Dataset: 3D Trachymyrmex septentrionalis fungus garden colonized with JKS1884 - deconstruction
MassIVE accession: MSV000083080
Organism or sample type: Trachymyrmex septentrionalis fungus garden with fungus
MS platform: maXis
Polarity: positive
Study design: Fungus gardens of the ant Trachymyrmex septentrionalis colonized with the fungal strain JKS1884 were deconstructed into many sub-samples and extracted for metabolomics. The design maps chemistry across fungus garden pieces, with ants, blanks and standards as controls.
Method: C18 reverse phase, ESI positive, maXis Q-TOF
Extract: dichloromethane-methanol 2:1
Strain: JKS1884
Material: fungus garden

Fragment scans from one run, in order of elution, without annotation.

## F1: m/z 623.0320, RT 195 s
331.954 : 123
393.970 : 229
413.976 : 156
415.972 : 128
455.986 : 192
475.994 : 243
477.989 : 411
540.006 : 999
558.017 : 337
623.032 : 895

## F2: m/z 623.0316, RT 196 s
393.970 : 231
413.977 : 138
415.972 : 140
455.987 : 185
475.993 : 231
477.988 : 419
540.005 : 999
541.007 : 131
558.016 : 363
623.031 : 998

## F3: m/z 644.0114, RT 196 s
280.128 : 181
373.136 : 109
495.227 : 95
540.274 : 188
597.301 : 464
598.302 : 307
602.017 : 237
641.327 : 999
642.323 : 372
644.015 : 86

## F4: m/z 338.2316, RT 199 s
100.114 : 999
120.082 : 411
175.119 : 606
178.052 : 108
185.106 : 120
233.164 : 513
234.110 : 186
261.158 : 152
271.177 : 219
288.206 : 221

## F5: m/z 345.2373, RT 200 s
114.129 : 999
115.130 : 69
120.082 : 173
175.120 : 241
185.102 : 89
233.164 : 301
234.175 : 36
261.162 : 108
271.176 : 99
288.200 : 90

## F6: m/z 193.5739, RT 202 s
135.045 : 972
154.030 : 351
155.050 : 299
159.796 : 162
164.053 : 176
173.033 : 169
173.060 : 374
174.055 : 189
175.117 : 180
182.067 : 999

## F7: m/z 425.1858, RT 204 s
262.085 : 74
271.090 : 143
271.145 : 90
282.095 : 34
290.118 : 999
291.119 : 105
299.123 : 636
300.127 : 77
311.132 : 60
425.188 : 398

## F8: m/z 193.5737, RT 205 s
105.067 : 743
106.041 : 299
133.064 : 309
135.044 : 999
136.022 : 400
137.049 : 323
173.037 : 319
173.062 : 328
181.019 : 381
185.069 : 362

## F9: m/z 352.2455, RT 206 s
100.115 : 195
114.129 : 999
120.084 : 69
145.103 : 70
175.120 : 183
185.103 : 162
192.033 : 93
233.165 : 198
291.156 : 73
302.222 : 121

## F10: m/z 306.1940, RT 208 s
96.083 : 628
132.101 : 793
172.038 : 553
178.156 : 595
188.142 : 513
189.096 : 786
190.051 : 528
226.085 : 606
266.115 : 615
291.111 : 999

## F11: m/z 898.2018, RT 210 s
277.177 : 999
278.178 : 154
279.192 : 114
644.017 : 30

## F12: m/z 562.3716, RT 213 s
100.114 : 499
114.129 : 901
115.134 : 159
175.120 : 281
233.164 : 212
234.111 : 999
261.159 : 276
388.256 : 202
389.260 : 172
562.369 : 665

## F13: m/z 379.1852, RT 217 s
166.049 : 92
178.050 : 191
202.111 : 31
220.063 : 89
220.097 : 999
221.100 : 143
222.078 : 57
232.062 : 34
234.114 : 311
235.114 : 36

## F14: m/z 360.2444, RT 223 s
100.114 : 543
114.129 : 999
120.082 : 398
128.145 : 365
156.102 : 115
174.091 : 160
175.120 : 653
185.103 : 123
233.165 : 341
302.217 : 410

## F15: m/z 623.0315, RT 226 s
331.953 : 130
393.970 : 245
413.975 : 142
415.973 : 139
455.986 : 221
475.993 : 225
477.989 : 391
540.005 : 999
558.015 : 346
623.032 : 898

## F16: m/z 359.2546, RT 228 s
100.114 : 414
114.129 : 999
115.133 : 182
120.082 : 277
121.085 : 58
189.136 : 93
199.115 : 103
233.165 : 270
299.213 : 99
316.234 : 143

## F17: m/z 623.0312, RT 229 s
331.953 : 130
393.971 : 238
413.978 : 163
415.973 : 149
455.987 : 205
475.995 : 233
477.990 : 396
540.007 : 999
558.017 : 345
623.034 : 973

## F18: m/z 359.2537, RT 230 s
100.114 : 390
114.129 : 999
120.079 : 159
189.134 : 155
217.085 : 363
233.165 : 145
243.101 : 139
255.087 : 133
299.207 : 140
316.232 : 151

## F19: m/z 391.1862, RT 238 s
166.050 : 69
178.050 : 590
192.065 : 147
222.040 : 47
232.095 : 96
234.112 : 999
235.115 : 71
389.253 : 50

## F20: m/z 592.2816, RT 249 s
114.126 : 265
189.090 : 351
271.203 : 945
284.160 : 377
287.053 : 492
288.229 : 999
384.286 : 266
572.365 : 575
573.368 : 425
589.399 : 264

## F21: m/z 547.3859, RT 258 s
114.130 : 999
115.133 : 78
128.145 : 68
146.117 : 45
261.197 : 55
289.191 : 187
402.275 : 127
403.280 : 38
420.287 : 33

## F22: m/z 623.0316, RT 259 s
393.970 : 223
413.978 : 127
415.973 : 157
455.987 : 175
475.993 : 239
477.989 : 380
540.006 : 999
541.009 : 122
558.017 : 379
623.033 : 964

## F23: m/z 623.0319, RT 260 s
393.970 : 183
413.977 : 128
415.972 : 135
455.986 : 174
475.994 : 200
477.989 : 349
540.006 : 930
541.010 : 119
558.017 : 305
623.031 : 999

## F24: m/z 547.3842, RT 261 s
114.130 : 999
131.081 : 87
146.117 : 122
177.051 : 87
261.196 : 154
289.190 : 83
369.179 : 102
387.197 : 130
402.278 : 175
545.337 : 122

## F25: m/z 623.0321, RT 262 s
393.971 : 179
413.976 : 122
415.974 : 114
455.987 : 181
475.994 : 194
477.989 : 335
540.007 : 939
541.012 : 96
558.016 : 314
623.032 : 999

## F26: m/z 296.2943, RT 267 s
95.087 : 116
105.073 : 67
109.103 : 121
123.118 : 73
147.123 : 75
172.174 : 70
202.107 : 58
278.281 : 61
279.285 : 85
296.294 : 999

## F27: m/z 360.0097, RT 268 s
124.110 : 424
138.068 : 450
139.077 : 544
141.074 : 439
199.152 : 445
209.090 : 408
217.124 : 413
316.200 : 481
329.212 : 649
341.210 : 999

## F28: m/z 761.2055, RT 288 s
178.062 : 999
179.065 : 186
194.081 : 112
231.016 : 624
232.015 : 139
251.066 : 425
263.100 : 135
341.115 : 133
531.190 : 267
668.256 : 159

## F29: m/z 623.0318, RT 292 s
393.970 : 237
413.976 : 162
415.971 : 149
455.988 : 207
475.994 : 245
477.989 : 387
540.006 : 999
541.009 : 128
558.016 : 344
623.031 : 893

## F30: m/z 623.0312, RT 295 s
393.970 : 191
413.975 : 131
415.971 : 146
455.986 : 197
475.994 : 222
477.988 : 363
540.006 : 971
541.009 : 113
558.016 : 330
623.031 : 999

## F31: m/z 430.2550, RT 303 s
121.105 : 75
124.127 : 77
151.070 : 95
185.105 : 88
213.116 : 58
225.158 : 59
235.118 : 70
340.231 : 58
368.218 : 85
430.253 : 999

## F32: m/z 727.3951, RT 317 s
211.065 : 171
217.075 : 236
229.074 : 633
247.085 : 999
255.090 : 194
257.070 : 143
259.085 : 384
271.084 : 188
273.101 : 370
283.085 : 179

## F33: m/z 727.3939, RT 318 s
207.097 : 196
215.059 : 207
229.075 : 722
231.095 : 175
241.075 : 350
247.086 : 999
255.087 : 214
259.085 : 232
271.083 : 191
273.099 : 216

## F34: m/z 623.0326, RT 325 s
393.971 : 212
413.977 : 136
415.971 : 120
455.988 : 163
475.994 : 208
477.989 : 395
540.006 : 953
541.009 : 112
558.017 : 311
623.032 : 999

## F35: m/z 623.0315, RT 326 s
393.970 : 194
413.977 : 113
415.973 : 143
455.988 : 179
475.994 : 203
477.989 : 363
540.006 : 919
541.008 : 120
558.016 : 302
623.033 : 999

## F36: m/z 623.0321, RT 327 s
393.970 : 229
413.978 : 144
415.972 : 147
455.985 : 210
475.991 : 209
477.988 : 364
540.005 : 999
541.008 : 107
558.015 : 329
623.032 : 977

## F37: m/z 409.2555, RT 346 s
156.038 : 181
169.047 : 336
183.063 : 121
225.110 : 271
226.118 : 78
239.123 : 76
280.163 : 468
281.142 : 151
321.167 : 999
322.168 : 82

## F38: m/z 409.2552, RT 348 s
113.023 : 40
156.039 : 66
169.047 : 134
223.141 : 48
269.131 : 50
280.159 : 66
281.136 : 999
282.136 : 180
321.165 : 145
322.166 : 44

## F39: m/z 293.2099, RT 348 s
121.103 : 84
130.064 : 87
133.106 : 119
145.049 : 85
147.116 : 147
151.110 : 89
152.116 : 99
202.106 : 155
249.182 : 113
293.209 : 999

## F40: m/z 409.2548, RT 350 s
130.078 : 70
156.040 : 111
157.104 : 82
183.072 : 68
184.078 : 72
281.132 : 351
282.132 : 64
321.165 : 999
322.171 : 168
337.093 : 99

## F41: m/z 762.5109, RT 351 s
184.075 : 9
447.296 : 8
577.512 : 6
617.391 : 12
744.495 : 6
762.511 : 999

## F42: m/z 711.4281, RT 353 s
195.101 : 185
221.114 : 414
233.113 : 354
251.124 : 590
256.130 : 483
271.130 : 256
355.194 : 254
367.209 : 999
368.208 : 385
369.211 : 234

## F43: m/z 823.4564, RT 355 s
128.071 : 75
257.113 : 992
258.117 : 126
284.161 : 151
342.202 : 180
369.212 : 224
370.197 : 999
371.200 : 212
455.249 : 535
456.253 : 130

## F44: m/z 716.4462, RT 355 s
201.160 : 220
257.113 : 999
284.160 : 235
324.227 : 348
369.212 : 648
370.197 : 989
371.200 : 183
409.280 : 609
455.249 : 819
456.252 : 190

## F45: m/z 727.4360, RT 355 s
201.160 : 379
257.113 : 842
342.201 : 159
369.213 : 263
370.197 : 999
371.201 : 209
455.248 : 852
456.253 : 219
631.416 : 568
632.420 : 211

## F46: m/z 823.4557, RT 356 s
257.112 : 999
258.115 : 71
270.142 : 63
284.159 : 135
342.203 : 173
369.211 : 168
370.198 : 894
371.201 : 169
455.249 : 483
456.253 : 124

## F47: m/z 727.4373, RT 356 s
201.159 : 395
257.114 : 885
270.146 : 161
342.204 : 167
369.214 : 312
370.196 : 999
383.228 : 185
455.250 : 747
456.255 : 199
631.414 : 465

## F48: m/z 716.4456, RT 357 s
201.159 : 221
257.113 : 999
284.160 : 253
324.227 : 335
369.212 : 508
370.198 : 787
371.201 : 207
409.280 : 513
455.249 : 608
456.251 : 187

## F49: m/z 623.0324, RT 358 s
211.144 : 144
324.227 : 192
393.970 : 209
415.973 : 129
455.986 : 183
475.993 : 200
477.988 : 344
540.005 : 999
558.016 : 322
623.031 : 958

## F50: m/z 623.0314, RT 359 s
331.954 : 116
393.970 : 197
413.977 : 138
415.972 : 151
455.988 : 195
475.994 : 203
477.988 : 369
540.007 : 999
558.018 : 326
623.032 : 998

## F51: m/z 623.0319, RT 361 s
211.144 : 243
324.227 : 287
393.971 : 222
415.973 : 136
455.986 : 179
475.993 : 230
477.989 : 396
540.006 : 983
558.017 : 351
623.032 : 999

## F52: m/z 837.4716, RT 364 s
142.088 : 83
271.128 : 999
272.130 : 145
284.159 : 120
356.217 : 100
369.214 : 144
384.212 : 760
385.214 : 139
469.265 : 450
470.265 : 102

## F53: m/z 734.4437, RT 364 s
215.175 : 402
257.113 : 671
271.128 : 179
369.212 : 164
370.197 : 951
371.201 : 196
455.249 : 999
456.252 : 256
645.429 : 547
646.432 : 219

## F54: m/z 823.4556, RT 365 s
257.113 : 999
258.116 : 143
266.147 : 56
284.161 : 139
342.202 : 170
369.212 : 165
370.197 : 959
371.200 : 206
455.249 : 666
456.254 : 164

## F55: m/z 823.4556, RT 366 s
128.072 : 104
257.114 : 999
258.115 : 136
284.161 : 134
342.202 : 177
369.213 : 196
370.197 : 948
371.202 : 205
455.251 : 511
456.250 : 120

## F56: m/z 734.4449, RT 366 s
215.175 : 472
257.113 : 722
270.145 : 182
369.214 : 190
370.196 : 999
371.199 : 250
383.225 : 193
455.248 : 832
456.251 : 196
645.427 : 392

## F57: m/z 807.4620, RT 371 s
207.098 : 156
257.113 : 999
258.117 : 134
268.165 : 174
342.202 : 176
353.218 : 163
370.196 : 879
371.201 : 132
455.249 : 495
456.248 : 120

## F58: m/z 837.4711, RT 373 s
142.088 : 76
271.129 : 999
272.132 : 125
284.160 : 146
356.217 : 135
369.213 : 174
384.212 : 839
385.214 : 157
469.265 : 499
470.265 : 107

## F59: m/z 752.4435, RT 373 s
215.176 : 37
384.216 : 25
469.264 : 31
515.307 : 37
607.369 : 39
617.386 : 53
749.437 : 245
749.939 : 278
750.440 : 150
752.446 : 999

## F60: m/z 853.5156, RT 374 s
296.196 : 191
355.197 : 368
381.249 : 308
440.250 : 656
612.407 : 999
613.411 : 332
653.362 : 508
654.364 : 209
724.399 : 229
809.451 : 304

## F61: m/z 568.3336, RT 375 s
102.057 : 107
114.093 : 79
142.087 : 246
215.141 : 120
243.137 : 60
271.129 : 999
272.131 : 153
356.217 : 68
384.213 : 190
385.213 : 51

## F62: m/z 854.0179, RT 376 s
256.128 : 351
296.196 : 300
355.197 : 476
381.248 : 391
440.251 : 846
469.264 : 232
612.408 : 999
613.407 : 316
653.362 : 471
724.400 : 228

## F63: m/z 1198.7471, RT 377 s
166.086 : 16
186.091 : 25
240.100 : 23
243.107 : 18
317.216 : 22
339.189 : 19
342.194 : 22
354.230 : 17
586.837 : 18
1198.750 : 999

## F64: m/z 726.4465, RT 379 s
201.160 : 303
271.129 : 999
272.133 : 154
353.216 : 169
384.211 : 952
385.216 : 193
469.265 : 905
470.269 : 240
631.414 : 779
632.418 : 294

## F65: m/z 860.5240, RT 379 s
355.197 : 561
381.249 : 336
440.250 : 992
441.254 : 250
612.408 : 999
613.411 : 337
667.377 : 724
668.381 : 252
738.415 : 221
823.469 : 260

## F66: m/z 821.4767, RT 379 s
142.086 : 90
268.165 : 164
271.129 : 999
272.131 : 122
353.219 : 128
370.198 : 97
384.212 : 676
385.215 : 162
469.264 : 391
470.269 : 112

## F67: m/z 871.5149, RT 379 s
256.127 : 187
296.197 : 185
355.198 : 371
440.251 : 762
441.252 : 158
634.389 : 999
635.394 : 349
667.377 : 474
668.379 : 212
823.470 : 179

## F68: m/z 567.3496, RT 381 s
101.073 : 146
114.093 : 88
142.087 : 175
214.154 : 99
242.150 : 120
270.144 : 999
271.147 : 160
341.218 : 45
383.229 : 207
384.230 : 63

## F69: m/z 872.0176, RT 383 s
256.129 : 344
355.196 : 731
440.249 : 676
454.266 : 895
634.391 : 999
635.395 : 352
648.406 : 999
649.410 : 371
653.361 : 419
667.376 : 344

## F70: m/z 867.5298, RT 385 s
355.197 : 419
381.249 : 297
440.250 : 831
441.252 : 202
442.263 : 220
626.423 : 999
627.427 : 357
667.379 : 634
668.380 : 243
823.470 : 281

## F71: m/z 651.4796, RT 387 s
166.097 : 94
177.125 : 750
178.128 : 67
195.099 : 83
195.136 : 138
207.100 : 80
319.223 : 96
320.230 : 32
337.234 : 999
338.238 : 185

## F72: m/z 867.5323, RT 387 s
256.129 : 272
355.198 : 624
381.250 : 374
440.250 : 993
441.253 : 265
454.265 : 337
626.423 : 999
627.427 : 335
667.377 : 691
823.468 : 273

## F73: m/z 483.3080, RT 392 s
205.083 : 245
313.180 : 458
341.170 : 999
381.279 : 281
423.250 : 356
423.286 : 454
451.278 : 901
452.280 : 258
465.294 : 259
483.312 : 333

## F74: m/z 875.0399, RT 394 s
256.129 : 187
355.196 : 501
381.249 : 229
454.266 : 999
455.269 : 240
626.424 : 746
627.425 : 267
681.393 : 499
682.395 : 179
752.432 : 158

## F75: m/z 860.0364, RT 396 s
184.075 : 442
256.129 : 350
296.197 : 382
355.198 : 632
381.249 : 478
440.251 : 814
454.265 : 457
626.426 : 999
627.424 : 353
667.375 : 628

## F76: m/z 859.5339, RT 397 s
184.073 : 984
256.128 : 356
296.195 : 248
355.199 : 565
381.249 : 383
454.266 : 897
455.269 : 250
626.422 : 999
627.429 : 388
667.379 : 478

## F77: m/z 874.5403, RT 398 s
184.074 : 315
256.128 : 335
355.196 : 367
369.213 : 485
381.248 : 337
440.253 : 312
454.266 : 895
455.269 : 323
626.424 : 999
681.395 : 634

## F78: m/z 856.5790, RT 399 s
236.152 : 999
256.128 : 493
296.196 : 460
355.198 : 559
381.252 : 420
402.249 : 578
454.265 : 602
512.354 : 650
678.456 : 533
786.554 : 429

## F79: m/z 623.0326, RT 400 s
393.969 : 203
413.976 : 140
415.972 : 125
455.987 : 200
475.993 : 211
477.990 : 341
540.006 : 999
541.008 : 122
558.015 : 307
623.031 : 945

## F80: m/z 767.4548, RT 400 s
207.097 : 455
333.206 : 496
447.240 : 701
461.251 : 722
467.312 : 490
519.252 : 602
573.339 : 999
574.342 : 484
607.343 : 952
767.456 : 914

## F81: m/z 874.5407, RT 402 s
270.146 : 264
296.197 : 248
369.213 : 557
381.248 : 373
454.266 : 999
455.270 : 253
626.425 : 862
627.425 : 340
681.395 : 636
682.395 : 250

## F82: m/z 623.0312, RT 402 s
331.954 : 128
393.970 : 250
413.978 : 173
415.973 : 168
455.988 : 204
475.993 : 236
477.989 : 456
540.006 : 999
558.016 : 365
623.032 : 850

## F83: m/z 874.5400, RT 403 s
184.075 : 271
270.145 : 317
369.212 : 623
381.247 : 449
454.264 : 999
455.269 : 234
582.323 : 220
626.424 : 773
627.423 : 295
681.390 : 538

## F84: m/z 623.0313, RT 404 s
393.969 : 227
413.975 : 128
415.971 : 125
455.988 : 163
475.994 : 216
477.988 : 372
540.005 : 999
541.011 : 122
558.016 : 309
623.032 : 917

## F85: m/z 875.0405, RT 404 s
184.074 : 990
270.146 : 314
296.199 : 221
369.214 : 638
381.249 : 337
468.281 : 999
469.282 : 391
612.409 : 377
626.420 : 390
681.397 : 281

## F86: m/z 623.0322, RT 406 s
331.953 : 132
393.973 : 256
413.977 : 153
415.974 : 136
455.988 : 225
475.994 : 231
477.990 : 434
540.006 : 999
558.018 : 357
623.033 : 862

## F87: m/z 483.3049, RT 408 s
109.103 : 94
157.099 : 77
191.072 : 81
263.055 : 86
319.108 : 203
375.170 : 163
465.294 : 336
480.543 : 173
481.293 : 999
481.555 : 82

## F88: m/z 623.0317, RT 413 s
331.953 : 109
393.970 : 179
413.974 : 147
415.973 : 124
455.987 : 179
475.993 : 160
477.989 : 332
540.005 : 920
558.015 : 303
623.032 : 999

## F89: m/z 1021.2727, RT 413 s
467.110 : 249
468.109 : 58
509.121 : 123
510.121 : 36
511.136 : 999
512.140 : 355
513.145 : 51

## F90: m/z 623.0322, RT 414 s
331.954 : 121
393.971 : 180
413.976 : 131
415.972 : 158
455.987 : 231
475.993 : 220
477.988 : 350
540.005 : 999
558.016 : 313
623.031 : 981

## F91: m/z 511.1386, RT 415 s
423.086 : 999
424.088 : 279
425.096 : 49
467.112 : 883
468.115 : 215
469.120 : 53
508.580 : 126
509.586 : 52
511.138 : 155

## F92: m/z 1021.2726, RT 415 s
467.113 : 205
468.119 : 65
509.128 : 46
511.139 : 999
512.088 : 32
512.142 : 330
513.151 : 47

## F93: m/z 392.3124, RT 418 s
136.075 : 335
150.090 : 384
164.105 : 460
178.120 : 999
192.135 : 598
206.152 : 210
221.177 : 398
250.177 : 522
290.209 : 303
374.301 : 308

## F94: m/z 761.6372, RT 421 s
250.177 : 31
262.177 : 999
263.180 : 114
374.303 : 65
392.313 : 367
393.316 : 85

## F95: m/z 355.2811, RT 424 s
109.100 : 37
123.118 : 51
296.330 : 550
297.334 : 128
338.377 : 999
339.380 : 215
355.281 : 458

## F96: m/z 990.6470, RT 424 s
511.138 : 9
512.139 : 8
519.261 : 28
520.268 : 9
744.504 : 53
745.506 : 22
746.507 : 8
930.634 : 9
931.627 : 7
990.649 : 999

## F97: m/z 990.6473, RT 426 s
467.310 : 18
489.234 : 11
515.336 : 11
519.256 : 41
744.500 : 95
745.504 : 51
930.628 : 10
931.623 : 11
988.621 : 10
990.649 : 999

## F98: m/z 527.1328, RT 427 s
411.086 : 125
412.092 : 49
439.081 : 206
440.086 : 109
441.093 : 53
457.129 : 68
483.107 : 999
484.111 : 349
485.120 : 131
527.134 : 284

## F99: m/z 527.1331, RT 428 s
411.084 : 144
412.089 : 55
439.081 : 245
440.087 : 123
441.097 : 56
457.127 : 52
483.108 : 999
484.111 : 313
485.121 : 127
527.134 : 281

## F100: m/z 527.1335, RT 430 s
411.089 : 147
413.099 : 84
439.082 : 258
440.088 : 108
441.092 : 153
457.127 : 185
483.107 : 999
484.111 : 357
485.121 : 249
527.132 : 339

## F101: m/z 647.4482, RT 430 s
195.098 : 309
247.129 : 999
251.124 : 303
317.205 : 215
333.198 : 201
335.219 : 317
351.210 : 277
519.333 : 252
645.427 : 214
647.446 : 272

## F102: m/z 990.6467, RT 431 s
538.346 : 7
617.400 : 8
744.500 : 58
745.499 : 31
746.505 : 8
930.622 : 15
931.626 : 7
990.647 : 999

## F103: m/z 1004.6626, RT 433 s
368.255 : 5
467.319 : 5
758.519 : 53
759.517 : 25
760.516 : 6
944.643 : 8
945.652 : 6
1004.664 : 999

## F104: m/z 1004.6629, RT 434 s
758.517 : 54
759.517 : 24
760.523 : 6
944.641 : 15
945.651 : 6
1004.663 : 999

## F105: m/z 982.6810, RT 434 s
255.171 : 253
270.218 : 169
340.259 : 350
346.259 : 188
368.254 : 999
369.257 : 260
467.322 : 968
468.325 : 250
524.345 : 741
525.347 : 213

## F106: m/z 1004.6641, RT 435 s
119.085 : 18
206.136 : 12
207.092 : 13
325.174 : 14
515.329 : 15
533.301 : 10
758.517 : 67
759.510 : 35
1002.658 : 49
1004.661 : 999

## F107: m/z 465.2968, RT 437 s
102.095 : 80
123.116 : 49
147.081 : 42
311.294 : 635
328.320 : 186
368.350 : 999
465.296 : 776

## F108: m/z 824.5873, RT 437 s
184.073 : 725
236.149 : 999
481.296 : 579
494.345 : 270
496.368 : 305
512.357 : 819
718.488 : 369
756.577 : 316
772.566 : 599
773.576 : 362

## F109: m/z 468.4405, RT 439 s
102.093 : 97
109.102 : 54
123.119 : 112
128.112 : 44
311.294 : 966
312.298 : 167
328.319 : 122
368.350 : 999
369.355 : 291
468.440 : 295

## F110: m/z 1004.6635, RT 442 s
758.514 : 61
759.518 : 28
760.518 : 8
944.656 : 12
945.648 : 10
946.646 : 6
1004.664 : 999

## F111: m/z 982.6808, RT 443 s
255.171 : 212
270.218 : 195
340.262 : 398
368.257 : 999
369.259 : 277
467.323 : 752
468.326 : 487
516.360 : 200
524.345 : 749
525.358 : 191

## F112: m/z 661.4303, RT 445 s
207.100 : 405
233.118 : 192
317.210 : 781
333.203 : 499
499.340 : 262
501.320 : 999
502.323 : 310
515.335 : 233
627.427 : 208
661.435 : 264

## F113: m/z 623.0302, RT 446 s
393.971 : 188
413.979 : 119
415.973 : 126
455.987 : 198
475.995 : 202
477.990 : 338
540.008 : 946
541.009 : 100
558.018 : 335
623.033 : 999

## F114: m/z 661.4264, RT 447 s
207.101 : 466
221.116 : 246
317.208 : 779
333.204 : 474
499.340 : 259
501.319 : 999
502.325 : 409
515.336 : 243
627.423 : 293
661.431 : 318

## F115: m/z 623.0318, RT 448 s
393.970 : 234
413.975 : 146
415.972 : 128
455.988 : 200
475.994 : 235
477.989 : 399
540.006 : 999
541.009 : 116
558.017 : 313
623.032 : 982

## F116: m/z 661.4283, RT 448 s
207.098 : 341
221.115 : 420
317.206 : 990
333.203 : 341
499.337 : 261
501.317 : 999
502.318 : 264
515.335 : 459
627.422 : 265
661.434 : 264

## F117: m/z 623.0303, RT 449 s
331.957 : 113
393.972 : 199
413.981 : 132
415.974 : 128
455.989 : 176
475.997 : 187
477.992 : 374
540.009 : 999
558.019 : 380
623.034 : 907

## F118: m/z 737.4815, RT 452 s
153.055 : 434
223.128 : 527
236.147 : 582
311.144 : 658
474.377 : 999
500.394 : 465
517.345 : 493
563.353 : 428
577.371 : 477
737.479 : 809
